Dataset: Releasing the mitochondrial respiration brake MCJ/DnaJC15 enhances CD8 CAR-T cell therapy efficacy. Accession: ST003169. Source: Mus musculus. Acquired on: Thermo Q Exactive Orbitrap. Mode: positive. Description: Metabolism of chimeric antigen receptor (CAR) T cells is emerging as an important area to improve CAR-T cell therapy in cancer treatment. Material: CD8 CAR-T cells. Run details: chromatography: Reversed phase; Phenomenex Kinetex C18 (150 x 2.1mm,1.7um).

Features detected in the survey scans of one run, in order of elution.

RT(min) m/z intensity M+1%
3.68 113.108 1.2e5 -
3.68 110.071 1.1e5 -
3.68 97.076 9.2e4 -
3.68 122.071 6.0e4 -
3.68 114.103 5.3e4 -
3.68 138.103 5.0e4 -
3.68 136.087 4.1e4 -
3.68 110.020 8.0e5 -
3.68 86.953 3.7e5 -
3.68 87.064 1.8e5 -
3.68 89.395 1.2e5 -
3.69 90.977 2.7e5 -
3.70 110.020 6.0e5 -
3.70 86.953 3.3e5 -
3.70 87.064 1.6e5 -
3.70 684.203 4.3e4 -
3.74 83.061 5.8e5 -
3.74 99.055 3.7e5 -
3.74 124.087 3.7e5 -
3.74 101.071 1.2e5 -
3.74 97.076 1.1e5 -
3.74 72.081 6.2e4 -
3.74 86.953 5.8e5 -
3.75 393.298 4.4e4 -
3.76 369.352 6.1e5 -
3.76 69.045 4.8e5 -
3.76 89.395 3.0e5 -
3.76 229.137 7.8e4 -
3.76 75.100 4.6e4 -
3.76 88.076 4.6e5 -
3.76 141.102 1.8e5 -
3.76 127.087 9.6e4 -
3.76 873.041 8.6e4 -
3.76 116.107 5.0e4 -
3.76 136.112 3.9e4 -
3.77 805.053 1.2e6 30
3.77 793.561 1.1e6 75
3.77 776.559 9.4e5 47
3.77 113.071 8.6e5 -
3.77 83.060 6.8e5 -
3.77 124.087 5.3e5 -
3.77 111.092 2.7e5 -
3.77 163.098 2.4e5 -
3.77 113.108 2.3e5 -
3.77 153.113 2.2e5 -
3.77 782.062 2.2e5 53
3.77 790.536 2.2e5 56
3.77 798.541 2.1e5 51
3.77 101.071 2.1e5 -
3.77 97.076 2.0e5 -
3.77 140.082 1.7e5 -
3.77 940.527 1.7e5 58
3.77 838.545 1.2e5 116
3.77 906.532 1.1e5 96
3.77 123.079 1.1e5 -
3.77 138.103 1.0e5 -
3.77 781.054 9.8e4 -
3.77 155.129 9.7e4 -
3.77 167.129 8.7e4 -
3.77 851.554 8.4e4 -
3.77 125.071 8.3e4 -
3.77 426.218 7.3e4 -
3.77 728.560 7.2e4 52
3.77 812.518 7.2e4 -
3.77 868.531 7.2e4 -
3.77 105.043 5.7e4 -
3.77 109.076 4.9e4 -
3.77 70.065 4.2e4 -
3.77 754.063 4.0e4 -
3.77 786.602 1.3e6 47
3.77 90.977 1.2e6 -
3.77 768.555 1.0e6 46
3.77 780.552 9.6e5 55
3.77 87.064 7.8e5 -
3.77 158.964 6.9e5 -
3.77 830.569 6.5e5 54
3.77 362.926 5.5e5 -
3.77 430.914 4.5e5 -
3.77 828.553 4.2e5 67
3.77 294.939 3.6e5 -
3.77 162.907 2.8e5 -
3.77 812.541 2.7e5 52
3.77 498.901 2.7e5 -
3.77 252.876 1.9e5 -
3.77 84.286 1.9e5 -
3.77 816.551 1.8e5 113
3.77 89.843 1.4e5 -
3.77 136.062 1.4e5 -
3.77 700.455 1.3e5 54
3.77 754.536 1.3e5 63
3.77 778.537 1.2e5 68
3.77 848.539 1.2e5 49
3.77 120.102 1.2e5 -
3.77 770.607 1.2e5 60
3.77 904.477 1.2e5 -
3.77 898.555 1.1e5 -
3.77 243.942 1.1e5 -
3.77 836.543 1.1e5 -
3.77 798.565 1.1e5 -
3.77 764.558 1.1e5 145
3.77 850.521 1.0e5 48
3.77 796.549 9.2e4 78
3.77 766.539 8.9e4 60
3.77 813.685 8.7e4 69
3.77 84.398 8.1e4 -
3.77 896.539 7.9e4 -
3.77 792.588 7.8e4 -
3.77 785.653 7.5e4 -
3.77 84.510 7.4e4 -
3.77 820.547 7.0e4 -
3.77 821.552 7.0e4 70
3.77 107.967 6.8e4 -
3.77 794.605 6.7e4 -
3.77 688.418 6.4e4 -
3.77 89.955 6.2e4 -
3.77 876.571 5.9e4 -
3.77 740.523 5.9e4 -
3.77 852.537 5.9e4 -
3.77 115.123 5.5e4 -
3.77 96.949 5.2e4 -
3.77 889.530 5.2e4 -
3.77 128.107 5.1e4 -
3.77 87.401 4.8e4 -
3.77 707.543 4.8e4 -
3.77 787.669 4.8e4 -
3.77 827.047 4.7e4 -
3.77 89.731 4.6e4 -
3.77 860.538 4.2e4 -
3.77 942.536 4.0e4 -
3.77 753.588 4.0e4 -
3.78 790.558 6.7e5 47
3.78 88.112 6.4e5 -
3.78 732.555 5.8e5 47
3.78 756.554 4.9e5 46
3.78 734.571 4.6e5 52
3.78 744.555 3.8e5 41
3.78 725.557 3.8e5 43
3.78 594.377 3.7e5 32
3.78 742.575 3.5e5 45
3.78 448.291 3.0e5 -
3.78 766.576 2.4e5 50
3.78 622.409 2.0e5 47
3.78 87.176 1.9e5 -
3.78 320.864 1.8e5 -
3.78 216.923 1.8e5 -
3.78 84.081 1.7e5 -
3.78 816.576 1.7e5 -
3.78 650.439 1.7e5 -
3.78 744.591 1.4e5 69
3.78 814.560 1.4e5 60
3.78 768.589 1.4e5 -
3.78 731.607 1.2e5 -
3.78 783.525 1.2e5 -
3.78 846.549 1.1e5 -
3.78 345.898 1.1e5 -
3.78 788.542 9.3e4 -
3.78 195.644 8.7e4 -
3.78 772.549 8.6e4 -
3.78 413.885 8.4e4 -
3.78 242.925 8.2e4 -
3.78 616.359 7.9e4 -
3.78 678.471 7.4e4 -
3.78 638.403 7.4e4 -
3.78 850.554 7.3e4 -
3.78 774.566 6.6e4 -
3.78 716.559 6.2e4 -
3.78 277.910 6.1e4 -
3.78 672.422 6.0e4 -
3.78 666.435 5.8e4 -
3.78 256.263 5.6e4 -
3.78 752.558 4.6e4 -
3.78 195.895 4.0e4 -
3.78 130.159 1.2e6 -
3.78 100.112 4.8e5 -
3.78 820.526 4.1e5 -
3.78 200.972 3.5e5 -
3.78 171.186 2.5e5 -
3.78 221.994 2.0e5 -
3.78 150.128 2.0e5 -
3.78 121.966 1.9e5 -
3.78 213.142 1.5e5 -
3.78 103.956 1.0e5 -
3.79 145.170 1.2e6 -
3.79 133.032 6.5e5 -
3.79 300.278 6.1e5 -
3.79 117.139 5.1e5 -
3.79 173.201 3.7e5 -
3.79 94.546 1.2e6 -
3.79 402.773 1.2e6 59
3.79 332.916 1.2e6 -
3.79 291.890 1.1e6 -
3.79 334.912 1.0e6 -
3.79 113.519 9.5e5 -
3.79 68.993 8.6e5 -
3.79 293.885 8.2e5 -
3.79 494.711 8.0e5 43
3.79 810.531 6.1e5 82
3.79 92.005 4.3e5 -
3.79 114.518 3.4e5 -
3.79 354.932 2.5e5 -
